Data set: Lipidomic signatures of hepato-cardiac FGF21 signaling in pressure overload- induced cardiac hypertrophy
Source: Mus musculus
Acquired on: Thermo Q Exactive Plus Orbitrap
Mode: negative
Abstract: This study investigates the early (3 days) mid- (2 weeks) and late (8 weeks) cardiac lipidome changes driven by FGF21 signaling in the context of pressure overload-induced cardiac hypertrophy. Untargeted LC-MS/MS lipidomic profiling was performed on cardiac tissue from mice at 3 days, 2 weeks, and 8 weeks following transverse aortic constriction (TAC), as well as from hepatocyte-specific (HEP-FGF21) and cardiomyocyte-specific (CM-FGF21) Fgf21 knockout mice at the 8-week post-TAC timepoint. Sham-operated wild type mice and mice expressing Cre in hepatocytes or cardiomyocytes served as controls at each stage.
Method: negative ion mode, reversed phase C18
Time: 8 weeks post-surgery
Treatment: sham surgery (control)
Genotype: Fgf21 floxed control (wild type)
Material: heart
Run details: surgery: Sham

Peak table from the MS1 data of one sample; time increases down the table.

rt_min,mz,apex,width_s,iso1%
2.32,521.1658,6.2e4,3,-
2.33,208.8484,6.3e4,21,-
2.34,176.8583,7.6e4,15,-
2.40,210.8479,7.5e4,13,-
2.43,376.8362,9.7e4,114,-
2.43,209.8491,9.2e4,43,-
2.47,161.8928,3.3e5,12,-
2.49,330.8576,2.7e5,31,-
2.49,210.8478,8.1e4,6,-
2.51,332.8560,2.1e5,64,-
2.53,622.4095,7.4e4,6,32
2.54,184.8888,4.1e5,29,-
2.54,176.8584,6.6e4,7,-
2.54,228.8534,6.3e4,53,-
2.56,218.8773,1.4e5,9,-
2.57,202.8572,1.1e5,5,-
2.59,184.8888,4.0e5,20,-
2.61,218.8773,1.2e5,11,-
2.66,368.9996,6.7e4,11,-
2.67,178.8577,1.2e5,8,-
2.67,433.1328,9.0e4,3,-
2.68,374.1727,4.1e5,4,-
2.68,436.1322,1.3e5,4,-
2.68,434.1311,9.7e4,3,-
2.68,430.1339,8.5e4,4,-
2.68,358.8484,7.2e4,14,-
2.68,324.8948,6.1e4,23,-
2.70,355.1590,3.6e5,5,-
2.70,371.1537,2.7e5,5,-
2.70,359.8463,1.1e5,6,-
2.70,433.1135,9.5e4,4,-
2.70,209.8221,6.8e4,17,-
2.70,427.1150,6.1e4,3,-
2.71,373.0109,9.6e4,19,-
2.71,210.8479,9.5e4,29,-
2.71,355.0203,7.3e4,24,-
2.76,314.8660,6.6e4,47,-
2.79,723.5957,4.3e5,6,-
2.79,152.8853,4.1e5,6,-
2.79,265.1481,4.0e5,7,-
